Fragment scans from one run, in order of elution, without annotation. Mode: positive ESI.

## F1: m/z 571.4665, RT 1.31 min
569.5364:11 554.4268:16 554.3878:6 553.3781:6 553.3347:43 542.3042:16 536.3976:12 518.4163:11 511.3342:5 483.2533:5 187.0710:5 186.0805:10 185.0892:6 185.0736:29 184.0730:100 105.1101:6 104.1041:5 59.0630:20

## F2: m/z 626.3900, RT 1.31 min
626.3925:16 591.4640:3 568.3394:100 566.3091:2 550.3221:6 184.0726:8 104.1074:2

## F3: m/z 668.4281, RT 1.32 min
668.4363:100 651.4700:7 648.3019:3 624.3561:5 615.4655:3 608.3519:6 608.2889:6 606.2802:15 568.3235:6 567.3205:4 564.3420:3 564.3122:17 542.3336:3 542.3115:5 520.3386:2 503.2053:3 494.3256:74 461.2165:4 461.1964:14 461.1757:2 184.0734:6 104.1063:2

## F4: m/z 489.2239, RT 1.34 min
489.2285:100 472.3359:1 472.2911:7 472.2727:11 471.3490:2 454.4174:1 454.3828:1 454.3527:2 436.3926:1 431.1726:5 430.2727:1 418.3659:6 416.2322:2 416.2133:3 416.2034:6 415.2094:1 392.3526:2 375.1014:4 301.1476:2 135.0788:2 120.0893:3 119.0852:5 105.0685:1 59.0634:21

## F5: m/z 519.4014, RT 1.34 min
519.4074:77 502.3326:57 502.2596:8 502.2428:3 501.3889:26 501.3623:3 484.3669:6 483.3878:9 465.3737:7 455.1904:3 451.1603:5 443.2697:3 443.2449:3 416.2202:2 405.3058:5 403.3627:6 389.3404:4 369.2743:6 355.2521:6 347.2928:2 337.2803:3 258.1129:3 184.0718:100 145.1064:3 125.0027:6 104.1071:16 86.0998:3

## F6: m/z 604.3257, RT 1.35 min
604.3279:27 574.3038:3 546.3450:100 545.3479:15 544.6072:4 544.3408:2 544.3149:3 528.3475:4 527.3282:3 441.3218:3 184.0751:8 104.1085:3

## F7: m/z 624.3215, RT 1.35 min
624.3209:100 607.4382:4 589.4520:2 571.4492:2 566.3290:7 564.3446:2 564.3298:2 564.2986:11 564.2465:4 564.2237:2 553.4253:2 542.3224:71 507.2490:6 503.1908:10 483.2527:32 461.2085:21 337.2692:3 262.0879:3 203.0060:2 184.0738:2 104.1075:4

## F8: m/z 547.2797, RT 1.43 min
547.2767:72 530.3793:17 529.3422:21 404.2350:3 383.1353:3 186.0763:6 185.0761:29 184.0735:100 124.9975:3 119.0857:4 104.1078:7 86.0981:3 59.0634:6

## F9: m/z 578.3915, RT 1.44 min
578.3923:16 520.3393:100 502.3288:6 184.0731:10 104.1079:2

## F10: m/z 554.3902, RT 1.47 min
554.3922:19 519.4050:3 496.3400:100 478.3280:4 184.0730:39

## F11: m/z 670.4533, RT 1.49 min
670.4503:96 496.3394:100 478.3290:4 184.0730:27

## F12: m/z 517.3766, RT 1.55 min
517.3701:100 500.4055:1 499.3714:1 478.3289:1 464.3797:1 459.2460:15 313.2762:1 104.1066:2

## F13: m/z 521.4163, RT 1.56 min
521.4155:100 503.4094:26 503.3340:54 485.3993:7 467.3875:6 462.2571:24 461.2618:5 405.3697:5 391.3571:10 375.3635:5 185.0765:22 184.0730:88 124.9999:5 105.1100:5 104.1068:21

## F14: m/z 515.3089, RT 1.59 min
515.3120:100 513.6727:1 486.2774:2 485.7764:5 479.3250:2 478.3272:11 478.2606:3 476.7716:1 475.2186:1 462.4141:1 432.1962:1 431.1857:4 419.2599:1 419.1892:2 376.0269:1 359.1772:1 316.9567:1 313.2742:4 295.1997:1 286.9431:1 260.9245:1 240.1018:2 184.0710:1 162.9459:3 104.1073:9 86.0975:1

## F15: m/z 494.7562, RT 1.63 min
493.2423:22 478.3282:72 477.3959:31 477.3747:14 476.3862:50 473.2836:24 464.2735:14 460.3633:7 459.3683:77 459.3290:21 458.3879:7 440.3535:7 434.3719:27 432.3578:20 431.1956:20 423.3108:20 413.3430:20 375.1819:95 355.1975:6 313.2785:41 287.2502:22 184.0748:100 136.9262:4 123.1177:4 104.1077:17 88.1132:25 67.0579:11 57.0753:10

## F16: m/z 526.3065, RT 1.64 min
526.3044:100 519.3430:2 519.3271:8 518.3198:68 509.4226:8 509.3930:15 508.3188:2 485.3012:7 483.2562:9 476.2251:2 475.2240:5 475.1948:2 473.3589:2 473.3500:3 468.3360:4 465.2520:3 459.2419:24 431.1891:2 427.3495:2 419.1848:5 398.1803:2 391.3296:2 385.2825:4 375.2678:2 327.2048:6 313.2667:3 262.0830:9 203.0077:5 187.0809:2 186.0784:3 185.0766:4 162.9545:4 158.9888:2 133.0896:3 104.1082:17 89.0645:2

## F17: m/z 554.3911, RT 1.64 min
554.3928:14 496.3389:100 478.3289:9 184.0733:13 104.1076:3

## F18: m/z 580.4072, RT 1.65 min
580.4026:20 522.3525:100 504.3508:4 497.3433:5 302.1457:3 301.1421:3 184.0726:23 104.1073:2

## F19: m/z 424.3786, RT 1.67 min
407.3387:43 407.2590:3 239.1490:100 195.1231:3 177.1125:6 151.0972:2 133.0859:19 89.0608:13

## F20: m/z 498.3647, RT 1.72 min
496.7603:5 480.3343:79 478.3276:3 421.2590:4 315.2802:6 314.2760:3 186.0775:38 185.0763:48 184.0733:100 124.9996:7 105.1110:11 104.1077:26 86.0976:5

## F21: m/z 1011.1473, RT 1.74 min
1011.1439:100 991.6666:1 951.4493:1 927.4944:1 926.5102:1 788.0034:1 776.9835:1 763.4931:2 561.3261:1 561.3115:1 560.3079:2 547.3398:1 546.3464:1 545.3365:10 544.3332:15 535.2983:1 534.2943:2 523.3649:2 523.3487:1 522.3870:1 522.3439:5 520.2826:1 519.3190:10 518.3199:20 511.3509:1 510.3560:2 498.3345:1 497.3381:2 496.3517:3 496.3275:3 486.2812:1 485.2635:2 460.2508:1 459.2526:1 104.1105:1 104.1046:1

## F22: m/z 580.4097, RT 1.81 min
580.4081:15 522.3549:100 504.3423:7 184.0729:10 104.1070:2

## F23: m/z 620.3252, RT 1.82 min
620.3212:100 560.3024:11 504.2740:7 501.2275:3 457.2016:3 445.2040:2 441.2070:1 321.2075:2 236.9836:1 184.0724:1 162.9474:1 104.1071:2

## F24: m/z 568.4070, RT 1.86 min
568.4091:15 533.4489:2 510.3547:100 509.2650:5 492.3425:4 184.0724:27

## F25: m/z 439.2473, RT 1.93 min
439.2489:24 379.2180:17 320.1964:3 319.1953:100

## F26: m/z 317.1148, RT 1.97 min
317.1169:100 300.2947:1 300.2653:4 282.2810:1 282.2548:3 281.2479:13 263.2358:5 257.2697:5 256.9644:8 245.2235:3 197.0857:3 141.1315:1 121.0982:2 99.0446:1 95.0894:2 71.0636:1

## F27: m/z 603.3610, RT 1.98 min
601.4965:7 585.4501:3 559.2284:15 545.3478:6 543.2014:3 518.3096:5 516.3362:5 504.3399:3 325.2122:100 323.1911:13 301.1433:60 59.0611:5

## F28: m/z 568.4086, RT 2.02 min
568.4083:17 510.3551:100 492.3442:6 184.0730:11 104.1075:2

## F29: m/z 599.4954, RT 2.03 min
582.3445:8 582.2263:8 581.4399:10 581.3950:18 581.2441:14 569.2929:10 546.4388:8 539.3394:54 539.2822:8 532.3375:14 532.3286:9 531.2730:61 526.2920:7 526.2709:8 517.3765:8 512.3577:100 511.3858:10 511.3553:17 510.3563:15 470.2296:49 436.2477:18 397.2059:8 321.2649:13 321.2383:15 319.1962:70 303.2300:15 279.1592:13 219.1742:96 185.0744:10 184.0754:32 133.0656:6 119.0834:9 111.0914:33 104.1054:21 69.0471:14 59.0626:46

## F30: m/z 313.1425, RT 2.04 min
313.1465:51 296.1911:9 295.2155:6 239.1402:2 239.0682:5 212.1322:4 205.0858:22 149.0242:100 91.0553:70 65.0413:3 59.0597:2

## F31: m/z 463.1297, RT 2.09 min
463.1290:29 446.1196:9 445.4134:9 445.3645:25 445.1125:9 430.0937:4 429.0889:2 410.3185:6 403.1667:4 371.1003:47 359.1813:10 355.0708:32 353.9417:8 341.0199:8 329.2463:6 297.0826:36 281.0529:100 266.9976:17 265.0216:5 223.0625:48 207.0316:46 175.1163:3 149.0555:7 125.0947:2 73.0515:4 59.0649:5

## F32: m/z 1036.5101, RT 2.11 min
1036.5066:45 548.2991:49 531.2746:100 506.3589:6 411.1811:3 397.2024:5 307.1198:2 119.0858:3

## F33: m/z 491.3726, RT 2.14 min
491.3700:100 474.3943:3 473.4039:3 473.3779:2 435.1635:15 435.1380:2 434.1536:6 433.1651:7 433.1427:12 431.3620:3 431.1890:1 403.3582:2 379.0957:28 378.0945:12 377.0876:6 335.1754:3 323.0479:2 323.0283:4 322.0383:5 322.0277:5 321.0274:8 303.2225:8 279.1202:2 275.1954:2 271.2079:3 263.2232:1 239.1612:5 229.0003:2 223.0557:2 211.1317:14 211.1255:2 183.0429:2 176.0186:1 149.0158:1 147.0208:5 117.0069:1

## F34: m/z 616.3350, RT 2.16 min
616.3441:100 599.3932:2 598.4295:2 557.1665:4 518.3292:1 469.3646:1 453.3764:3 343.1777:1 338.2379:5 127.0945:2 86.0985:2 86.0721:18

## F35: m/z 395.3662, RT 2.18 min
378.3314:100 377.3354:3 295.1953:3 196.1258:49 195.1215:87 178.1155:4 177.1112:5 151.0935:3 134.0889:6 133.0861:16 90.0647:4 89.0611:15

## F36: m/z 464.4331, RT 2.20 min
464.4347:49 447.3470:32 446.2983:68 429.3347:19 411.3215:5 401.3398:11 390.2741:16 345.2000:5 310.3098:52 292.2996:100 224.0663:4 223.1682:7 171.1375:55 163.1496:4 155.0106:4 88.1129:34 84.0809:3

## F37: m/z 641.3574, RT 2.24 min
641.3622:100 624.5068:1 623.4628:4 623.3117:1 606.4622:2 600.3888:1 588.4533:1 585.2471:1 583.5121:1 583.2531:2 581.4206:8 581.3599:12 581.3202:4 581.2437:2 581.1740:2 546.3509:2 524.3684:1 521.3049:2 513.3372:2 301.1402:3 184.0751:1 175.1189:1 153.1354:1 111.0920:34 104.1096:1 70.0716:1 59.0635:2

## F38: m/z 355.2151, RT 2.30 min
355.2170:14 296.1948:4 295.1951:100 263.2406:3

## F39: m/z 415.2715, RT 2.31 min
355.2511:4 355.2184:20 296.1986:4 295.1945:100 119.0859:8

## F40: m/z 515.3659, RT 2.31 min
515.3734:100 498.4204:3 498.3763:1 497.4346:1 480.4359:1 462.4165:3 456.3304:4 455.2937:1 455.2464:3 452.4035:1 444.4013:4 434.4103:2 411.2025:1 411.1831:2 347.1203:1 323.2289:2 319.2271:1 295.1887:1 293.2133:2 291.1898:6 273.1815:13 265.1808:18 247.1749:2 247.1636:6 171.0266:1 132.1378:1 113.0585:1 101.1105:2

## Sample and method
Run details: method: QTOF positive mode; run type: pooled QC
Dataset: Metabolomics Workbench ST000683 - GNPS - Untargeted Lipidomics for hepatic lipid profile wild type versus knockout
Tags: Metabolomics Workbench, ST000683, MS analysis
MassIVE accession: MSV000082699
